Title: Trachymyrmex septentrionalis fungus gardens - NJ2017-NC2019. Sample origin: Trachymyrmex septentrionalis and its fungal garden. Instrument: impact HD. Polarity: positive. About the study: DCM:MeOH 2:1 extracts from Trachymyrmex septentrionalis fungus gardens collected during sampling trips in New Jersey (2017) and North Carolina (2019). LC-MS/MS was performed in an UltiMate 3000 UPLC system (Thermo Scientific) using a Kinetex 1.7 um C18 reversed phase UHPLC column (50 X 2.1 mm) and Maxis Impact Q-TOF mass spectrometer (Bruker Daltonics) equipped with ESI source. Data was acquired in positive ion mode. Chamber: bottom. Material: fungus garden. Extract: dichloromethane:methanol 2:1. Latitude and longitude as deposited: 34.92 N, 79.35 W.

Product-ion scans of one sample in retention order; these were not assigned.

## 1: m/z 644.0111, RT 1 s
582.0179 | 7,
602.0208 | 22,
622.0329 | 6,
644.0098 | 100

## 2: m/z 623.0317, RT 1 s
331.9425 | 9,
393.9634 | 18,
413.9702 | 11,
415.9663 | 12,
455.9832 | 15,
475.9882 | 17,
477.9853 | 30,
540.0037 | 81,
558.0151 | 27,
623.0319 | 100

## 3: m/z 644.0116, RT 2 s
518.0043 | 5,
582.0184 | 5,
602.0220 | 32,
644.0093 | 100

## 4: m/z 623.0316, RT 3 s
393.9627 | 17,
413.9712 | 11,
415.9651 | 11,
455.9822 | 15,
475.9886 | 18,
477.9855 | 33,
540.0036 | 81,
541.0056 | 10,
558.0145 | 27,
623.0322 | 100

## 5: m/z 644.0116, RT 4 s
518.0020 | 5,
602.0241 | 37,
603.0227 | 6,
604.0287 | 4,
644.0108 | 100

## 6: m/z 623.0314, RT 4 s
331.9437 | 9,
393.9636 | 18,
413.9699 | 9,
415.9658 | 11,
455.9821 | 17,
475.9899 | 18,
477.9845 | 32,
540.0037 | 86,
558.0146 | 29,
623.0319 | 100

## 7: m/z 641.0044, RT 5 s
327.4859 | 11,
582.0065 | 13,
602.0231 | 100,
603.0284 | 15

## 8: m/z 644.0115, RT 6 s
518.0079 | 5,
581.9962 | 5,
602.0224 | 41,
644.0120 | 100

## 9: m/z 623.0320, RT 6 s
393.9629 | 16,
413.9703 | 11,
415.9656 | 11,
455.9819 | 16,
475.9882 | 20,
477.9853 | 32,
540.0041 | 81,
541.0079 | 10,
558.0149 | 27,
623.0319 | 100

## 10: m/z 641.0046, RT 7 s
582.0103 | 12,
602.0207 | 100,
603.0238 | 18

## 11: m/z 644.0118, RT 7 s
582.0186 | 10,
602.0271 | 37,
603.0225 | 8,
644.0101 | 100

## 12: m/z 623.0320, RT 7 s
331.9431 | 11,
393.9630 | 19,
413.9706 | 13,
415.9657 | 10,
455.9829 | 16,
475.9895 | 19,
477.9845 | 34,
540.0035 | 84,
558.0148 | 26,
623.0319 | 100

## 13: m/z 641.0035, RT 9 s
582.0146 | 13,
602.0220 | 100,
603.0308 | 13,
641.0090 | 13

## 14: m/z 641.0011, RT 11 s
538.0139 | 10,
602.0231 | 100,
603.0278 | 18,
622.0240 | 11

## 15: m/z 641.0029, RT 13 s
602.0234 | 100,
603.0099 | 13,
622.0319 | 10,
641.0048 | 8

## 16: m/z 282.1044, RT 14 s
114.0244 | 18,
126.0256 | 10,
132.0368 | 11,
144.0389 | 66,
156.0402 | 11,
168.0413 | 11,
210.0564 | 37,
228.0681 | 65,
246.0801 | 100,
264.0928 | 13

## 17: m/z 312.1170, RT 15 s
114.0242 | 11,
132.0374 | 17,
144.0385 | 41,
174.0521 | 19,
210.0572 | 19,
240.0702 | 20,
258.0812 | 44,
276.0926 | 100,
277.0962 | 11,
294.1053 | 10

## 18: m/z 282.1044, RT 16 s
110.0285 | 12,
114.0235 | 20,
132.0364 | 13,
138.0276 | 14,
144.0384 | 79,
156.0397 | 11,
186.0536 | 17,
210.0563 | 40,
228.0683 | 71,
246.0800 | 100

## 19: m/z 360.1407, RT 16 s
84.9923 | 100,
96.9949 | 29,
99.0112 | 21,
108.9979 | 30,
127.0101 | 71,
132.0372 | 18,
145.0232 | 55,
163.0349 | 29,
172.0267 | 26,
224.9849 | 20

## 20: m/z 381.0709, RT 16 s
100.0427 | 20,
146.0544 | 100,
162.0515 | 21,
172.0306 | 5,
175.0333 | 12,
187.0322 | 6,
203.0315 | 24,
205.0472 | 6,
233.0461 | 16,
250.0779 | 20

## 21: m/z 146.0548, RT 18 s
67.0018 | 7,
72.0430 | 4,
82.0288 | 100,
83.0331 | 8,
86.0245 | 10,
98.0620 | 16,
100.0430 | 57,
101.0449 | 5,
146.0531 | 6

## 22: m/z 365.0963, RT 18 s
175.0333 | 39,
176.0379 | 6,
184.0361 | 83,
187.0419 | 6,
202.0480 | 7,
203.0318 | 32,
215.0348 | 10,
217.0509 | 10,
363.1186 | 14,
365.0973 | 100

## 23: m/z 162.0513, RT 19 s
82.0290 | 44,
83.0324 | 5,
98.0258 | 6,
100.0425 | 100,
101.0450 | 9,
162.0530 | 15

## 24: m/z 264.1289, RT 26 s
86.0610 | 7,
86.9956 | 9,
98.0633 | 8,
128.0782 | 12,
131.0296 | 21,
182.0948 | 21,
200.1072 | 100,
201.1103 | 15,
228.1050 | 26,
246.1167 | 8

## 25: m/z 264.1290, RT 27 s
86.0605 | 9,
86.9958 | 7,
126.0259 | 7,
128.0782 | 11,
131.0296 | 26,
182.0950 | 25,
200.1072 | 100,
201.1093 | 7,
228.1055 | 19,
246.1171 | 6

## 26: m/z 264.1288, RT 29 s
86.0600 | 5,
86.9961 | 11,
126.0262 | 9,
128.0775 | 9,
131.0292 | 33,
182.0958 | 22,
200.1071 | 100,
201.1109 | 8,
228.1045 | 21,
246.1191 | 13

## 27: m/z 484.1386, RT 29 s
174.0278 | 7,
202.0294 | 5,
263.0541 | 7,
304.0657 | 56,
305.0737 | 7,
333.0692 | 6,
466.1258 | 29,
467.1283 | 7,
482.1217 | 100,
484.1335 | 22

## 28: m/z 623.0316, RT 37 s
393.9631 | 22,
413.9706 | 12,
415.9646 | 11,
455.9824 | 17,
475.9876 | 20,
477.9846 | 35,
540.0042 | 88,
541.0067 | 11,
558.0150 | 31,
623.0312 | 100

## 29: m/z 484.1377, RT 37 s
174.0310 | 37,
242.0227 | 5,
304.0675 | 32,
305.0712 | 5,
332.0607 | 7,
333.0712 | 6,
350.0746 | 4,
466.1288 | 5,
482.1197 | 8,
484.1372 | 100

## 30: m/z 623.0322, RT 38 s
331.9432 | 11,
393.9631 | 20,
413.9706 | 12,
415.9663 | 13,
455.9828 | 20,
475.9892 | 21,
477.9858 | 36,
540.0041 | 89,
558.0156 | 27,
623.0322 | 100
